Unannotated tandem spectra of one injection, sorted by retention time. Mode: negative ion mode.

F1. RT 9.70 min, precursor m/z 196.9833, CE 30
INTENSE: 196.9835 | MODERATE: 130.9913 | FAINT: 126.9035

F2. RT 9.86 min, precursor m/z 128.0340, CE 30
INTENSE: 128.0341 | FAINT: 68.9939	82.0284	84.0440	85.0280

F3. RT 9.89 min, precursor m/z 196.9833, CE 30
INTENSE: 196.9834 | MODERATE: 130.9913

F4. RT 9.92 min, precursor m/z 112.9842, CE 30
INTENSE: 68.9943 | FAINT: 112.9842

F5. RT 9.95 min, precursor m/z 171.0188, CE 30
INTENSE: 171.0190 | MODERATE: 127.0751	142.9914 | FAINT: 73.9966	92.9943	93.0388	104.9944	128.9705	143.0232	144.0189	144.0551	168.1046

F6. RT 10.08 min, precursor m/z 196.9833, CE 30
INTENSE: 196.9835 | MODERATE: 130.9913 | FAINT: 126.9038

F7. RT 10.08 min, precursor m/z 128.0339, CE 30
INTENSE: 128.0341 | FAINT: 82.0284	84.0439	85.0281	88.0634

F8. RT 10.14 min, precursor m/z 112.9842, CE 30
INTENSE: 68.9943 | FAINT: 112.9842

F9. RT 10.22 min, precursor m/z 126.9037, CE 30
INTENSE: 126.9037 | FAINT: 82.0283

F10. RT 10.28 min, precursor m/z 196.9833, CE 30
INTENSE: 196.9836 | MODERATE: 130.9913 | FAINT: 126.9035

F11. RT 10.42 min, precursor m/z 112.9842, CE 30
INTENSE: 68.9943 | FAINT: 112.9842

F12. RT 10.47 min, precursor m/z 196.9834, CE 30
INTENSE: 196.9834 | MODERATE: 130.9913

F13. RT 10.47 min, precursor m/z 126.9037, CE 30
INTENSE: 126.9037 | FAINT: 82.0284	83.0485

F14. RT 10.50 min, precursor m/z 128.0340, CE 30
INTENSE: 128.0340 | FAINT: 58.9924	82.0283	84.0440	85.0280

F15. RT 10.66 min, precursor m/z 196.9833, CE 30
INTENSE: 196.9836 | MODERATE: 130.9913 | FAINT: 126.9038

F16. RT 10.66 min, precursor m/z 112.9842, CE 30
INTENSE: 68.9943 | FAINT: 112.9842

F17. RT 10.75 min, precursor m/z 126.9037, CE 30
INTENSE: 126.9037 | FAINT: 82.0283

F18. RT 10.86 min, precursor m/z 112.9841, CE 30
INTENSE: 68.9943 | FAINT: 112.9842

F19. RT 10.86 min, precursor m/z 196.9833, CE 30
INTENSE: 196.9834 | MODERATE: 130.9913 | FAINT: 126.9037

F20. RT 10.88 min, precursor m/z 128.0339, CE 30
INTENSE: 128.0340 | FAINT: 68.9942	82.0283	84.0441	85.0280

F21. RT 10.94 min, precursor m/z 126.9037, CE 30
INTENSE: 126.9037 | FAINT: 82.0285

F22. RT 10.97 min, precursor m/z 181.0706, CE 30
INTENSE: 71.0124	89.0230	101.0230	181.0707 | MODERATE: 59.0124	73.0280	85.0282	119.0334	163.0604 | FAINT: 57.9741	65.9972	68.9943	83.0124	92.9184	102.0260	112.9836	113.0232	116.9330	131.0337	132.9892	143.0338	178.8961

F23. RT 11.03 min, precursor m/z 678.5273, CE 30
INTENSE: 112.9842 | MODERATE: 68.9943

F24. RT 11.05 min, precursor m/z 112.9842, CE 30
INTENSE: 68.9943 | FAINT: 112.9843

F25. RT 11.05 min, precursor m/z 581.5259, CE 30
INTENSE: 92.4115	92.4178	535.5202 | MODERATE: 60.3570	62.4294	70.8645	111.6872	140.5244	180.4431	221.8498

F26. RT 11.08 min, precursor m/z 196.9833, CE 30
INTENSE: 196.9834 | MODERATE: 130.9912 | FAINT: 126.9035

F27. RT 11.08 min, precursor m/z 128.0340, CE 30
INTENSE: 128.0340 | FAINT: 58.9925	82.0283	84.0437	85.0281

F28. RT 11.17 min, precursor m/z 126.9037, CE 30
INTENSE: 126.9037 | FAINT: 82.0283	105.9622	125.0744

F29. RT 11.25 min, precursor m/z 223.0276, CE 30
INTENSE: 223.0276 | MODERATE: 182.9864 | FAINT: 60.9620	74.9891	78.0125	92.9943	92.9997	116.9941	154.9910	158.9863	202.9937

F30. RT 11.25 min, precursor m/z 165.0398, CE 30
INTENSE: 149.0083	165.0397 | MODERATE: 121.0280 | FAINT: 66.0082	92.9998	150.0088

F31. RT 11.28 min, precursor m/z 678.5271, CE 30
INTENSE: 112.9842 | MODERATE: 68.9943

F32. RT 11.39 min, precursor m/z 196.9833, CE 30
INTENSE: 196.9834 | MODERATE: 130.9913 | FAINT: 126.9036

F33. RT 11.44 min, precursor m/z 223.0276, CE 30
INTENSE: 223.0277 | MODERATE: 182.9869 | FAINT: 59.0127	92.9943	116.9944	154.9914	158.9865	170.0729	202.9929

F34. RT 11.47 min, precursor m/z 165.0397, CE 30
INTENSE: 149.0083 | MODERATE: 150.0079	165.0399 | FAINT: 93.0003	121.0280

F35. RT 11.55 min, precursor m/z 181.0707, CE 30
INTENSE: 71.0123	89.0230	101.0230	181.0710 | MODERATE: 59.0124	85.0280	119.0337	131.0336	163.0602 | FAINT: 57.0334	65.9971	68.9941	73.0281	112.9842	113.0231	116.9331	136.9084	136.9823	149.0440	160.9852	161.0446	169.9684

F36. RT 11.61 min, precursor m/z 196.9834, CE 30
INTENSE: 196.9835 | MODERATE: 130.9913 | FAINT: 126.9039

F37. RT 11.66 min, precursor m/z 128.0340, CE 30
INTENSE: 128.0341 | FAINT: 58.9925	68.9941	82.0284	84.0439	85.0280

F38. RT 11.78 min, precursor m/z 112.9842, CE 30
INTENSE: 68.9943 | FAINT: 112.9842

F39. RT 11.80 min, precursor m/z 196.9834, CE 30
INTENSE: 196.9835 | MODERATE: 130.9913 | FAINT: 112.9841	126.9035

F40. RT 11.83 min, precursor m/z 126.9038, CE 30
INTENSE: 126.9037 | FAINT: 126.8795	127.0136

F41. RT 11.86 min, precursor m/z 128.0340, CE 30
INTENSE: 128.0340 | FAINT: 58.9926	82.0283	84.0439	85.0283	101.0234

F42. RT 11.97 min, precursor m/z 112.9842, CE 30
INTENSE: 68.9943 | FAINT: 112.9842

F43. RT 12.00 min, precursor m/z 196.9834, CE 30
INTENSE: 196.9835 | MODERATE: 130.9913 | FAINT: 103.9750	126.9034

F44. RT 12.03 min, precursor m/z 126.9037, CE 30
INTENSE: 126.9037 | FAINT: 82.0284	84.0440

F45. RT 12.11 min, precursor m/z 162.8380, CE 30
INTENSE: 118.9912	162.8380 | FAINT: 65.0132	92.9942	119.0485	142.9915

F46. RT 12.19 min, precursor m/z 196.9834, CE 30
INTENSE: 196.9834 | MODERATE: 130.9913 | FAINT: 103.9752	112.9842	126.9034

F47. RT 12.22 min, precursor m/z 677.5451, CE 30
INTENSE: 112.9842 | MODERATE: 68.9943

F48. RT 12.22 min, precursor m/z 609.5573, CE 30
INTENSE: 563.5536 | MODERATE: 53.9119	101.9994	127.1627	170.1613	183.1193	297.2903	324.8195	325.3198	461.4634

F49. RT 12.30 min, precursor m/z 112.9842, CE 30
INTENSE: 68.9943 | FAINT: 112.9842

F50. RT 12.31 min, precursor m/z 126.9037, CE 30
INTENSE: 126.9037 | FAINT: 82.0287

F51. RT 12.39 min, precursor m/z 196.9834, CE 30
INTENSE: 196.9835 | MODERATE: 130.9913 | FAINT: 103.9750	126.9039

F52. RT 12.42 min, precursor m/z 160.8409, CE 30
INTENSE: 160.8410 | FAINT: 59.0122	65.0132	65.9970	71.0119	71.0953	73.0281	108.1351	132.9803	134.0346	140.9960

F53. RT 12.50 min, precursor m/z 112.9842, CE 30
INTENSE: 68.9943 | FAINT: 112.9842

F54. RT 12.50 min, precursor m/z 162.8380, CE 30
INTENSE: 162.8381 | MODERATE: 118.9913 | FAINT: 65.0130	68.9943	92.9943	142.9917

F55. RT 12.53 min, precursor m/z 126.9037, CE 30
INTENSE: 126.9037 | FAINT: 82.0282

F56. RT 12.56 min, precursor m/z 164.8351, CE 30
INTENSE: 164.8351 | FAINT: 66.0084	74.0827	96.0045	116.9942	121.0089	121.0282	121.0370	147.0442	149.0080

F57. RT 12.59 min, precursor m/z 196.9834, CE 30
INTENSE: 196.9835 | MODERATE: 130.9913 | FAINT: 103.9752	112.9841	126.9035

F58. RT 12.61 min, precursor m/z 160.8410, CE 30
INTENSE: 160.8410 | FAINT: 70.9632	73.0279	79.0159	117.9648	120.9883	132.9798	133.0395	146.1755	153.9063

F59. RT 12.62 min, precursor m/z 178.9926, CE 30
INTENSE: 130.9913	178.9928 | MODERATE: 114.9347 | FAINT: 57.9742	84.9891

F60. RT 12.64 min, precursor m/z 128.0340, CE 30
INTENSE: 128.0340 | FAINT: 58.9924	82.0284	84.0440	85.0281

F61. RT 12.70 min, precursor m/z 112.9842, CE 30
INTENSE: 68.9943 | FAINT: 112.9842

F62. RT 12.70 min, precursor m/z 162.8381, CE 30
INTENSE: 162.8380 | MODERATE: 118.9912 | FAINT: 65.0131	92.9943	142.9915

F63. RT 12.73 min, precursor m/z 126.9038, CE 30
INTENSE: 126.9038 | FAINT: 82.0285

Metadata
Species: Homo sapiens
Instrument: Thermo LTQ XL
Preparation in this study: Tissue homogenized in 80% methanol, then dichloromethane/methanol (3:1) for lipids; dried extract. UPLC on C18 (50 x 2.1 mm, 1.7 um) with HRMS on Thermo LTQ XL, positive and negative modes.
Method: reversed phase C18 UPLC, LTQ XL
Material: lung tissue
Run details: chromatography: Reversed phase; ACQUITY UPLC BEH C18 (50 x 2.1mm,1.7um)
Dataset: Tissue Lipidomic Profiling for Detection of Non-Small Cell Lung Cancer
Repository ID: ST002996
